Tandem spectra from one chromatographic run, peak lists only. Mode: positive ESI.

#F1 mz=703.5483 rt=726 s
293.207/0.14
321.238/0.06
533.334/0.07
615.495/0.10
616.495/0.06
641.513/0.12
642.513/0.10
690.133/0.05
701.525/0.11
703.549/1.00

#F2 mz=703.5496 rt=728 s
293.212/0.06
321.244/0.13
322.243/0.07
447.308/0.11
539.352/0.04
615.497/0.05
641.506/0.08
642.519/0.04
701.548/0.09
703.550/1.00

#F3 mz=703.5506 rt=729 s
321.240/0.15
383.316/0.04
447.313/0.13
448.317/0.04
577.483/0.04
690.128/0.06
690.457/0.04
690.797/0.04
701.538/0.05
703.550/1.00

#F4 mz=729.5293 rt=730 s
383.314/0.07
591.463/0.06
641.505/0.06
661.538/1.00
662.542/0.52
663.541/0.13
685.433/0.40
686.444/0.28
687.441/0.10
727.524/0.07

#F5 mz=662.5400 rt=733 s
383.314/0.30
384.318/0.09
405.298/0.27
411.347/0.17
433.328/0.12
523.472/0.26
524.481/0.11
545.454/0.16
662.541/1.00

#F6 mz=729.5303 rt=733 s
321.241/0.07
433.335/0.07
661.537/1.00
662.541/0.41
663.548/0.13
685.435/0.26
686.438/0.12
725.805/0.07
727.465/0.08
727.544/0.07

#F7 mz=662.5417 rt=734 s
383.318/0.27
384.321/0.12
405.299/0.09
411.344/0.16
433.331/0.15
510.566/0.08
523.471/0.31
524.472/0.09
545.447/0.12
662.543/1.00

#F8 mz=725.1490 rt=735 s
321.232/0.06
641.511/0.07
661.540/0.30
662.538/0.06
685.434/0.36
686.455/0.09
687.445/0.07
709.479/0.09
709.815/0.07
725.145/1.00

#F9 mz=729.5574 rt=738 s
321.245/0.07
605.472/0.07
661.540/0.45
662.544/0.28
685.438/0.31
686.438/0.19
725.816/0.21
726.149/0.08
727.467/0.07
729.566/1.00

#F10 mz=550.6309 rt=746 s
298.350/0.04
550.629/1.00

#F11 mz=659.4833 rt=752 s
90.977/0.12
355.281/0.07
383.313/0.17
547.475/0.07
551.494/0.05
569.456/0.07
591.495/1.00
592.497/0.35
593.499/0.06
657.507/0.77

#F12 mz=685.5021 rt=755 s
90.979/0.06
383.314/0.11
405.302/0.04
431.315/0.05
599.503/0.04
617.513/1.00
618.515/0.43
619.520/0.12
683.441/0.04
683.521/0.18

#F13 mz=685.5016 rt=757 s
383.318/0.09
577.526/0.09
578.526/0.05
617.512/1.00
618.518/0.42
619.508/0.07
683.444/0.10
683.527/0.17
683.960/0.06

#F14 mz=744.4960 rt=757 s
677.544/0.11
678.545/0.05
728.834/0.08
729.490/0.06
729.833/0.06
744.493/1.00

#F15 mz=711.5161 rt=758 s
90.980/0.05
327.230/0.05
429.302/0.05
439.374/0.08
643.527/1.00
644.526/0.38
645.536/0.07
709.542/0.06

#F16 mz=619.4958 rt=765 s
393.978/0.14
455.989/0.17
475.993/0.15
477.984/0.27
540.008/0.58
558.008/0.18
617.515/0.48
619.490/1.00

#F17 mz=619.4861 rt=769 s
289.942/0.09
413.973/0.10
475.992/0.10
477.991/0.11
509.447/0.12
540.009/0.54
558.010/0.13
617.438/0.11
619.490/1.00

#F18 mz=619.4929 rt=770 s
355.288/0.19
377.270/0.13
393.962/0.10
455.987/0.12
475.993/0.16
477.988/0.23
509.456/0.23
540.010/0.39
558.015/0.12
619.489/1.00

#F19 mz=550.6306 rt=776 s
296.334/0.03
298.352/0.04
550.629/1.00

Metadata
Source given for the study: food metagenome
Acquired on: maXis
Preparation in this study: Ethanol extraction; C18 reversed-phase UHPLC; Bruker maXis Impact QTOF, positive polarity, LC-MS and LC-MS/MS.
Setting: New York food
Method: C18 RP-UHPLC, maXis Impact, positive mode
Extract: ethanol
Material: food
Project: UrbanizationGradient Foods
Keywords: food, amazon
Repository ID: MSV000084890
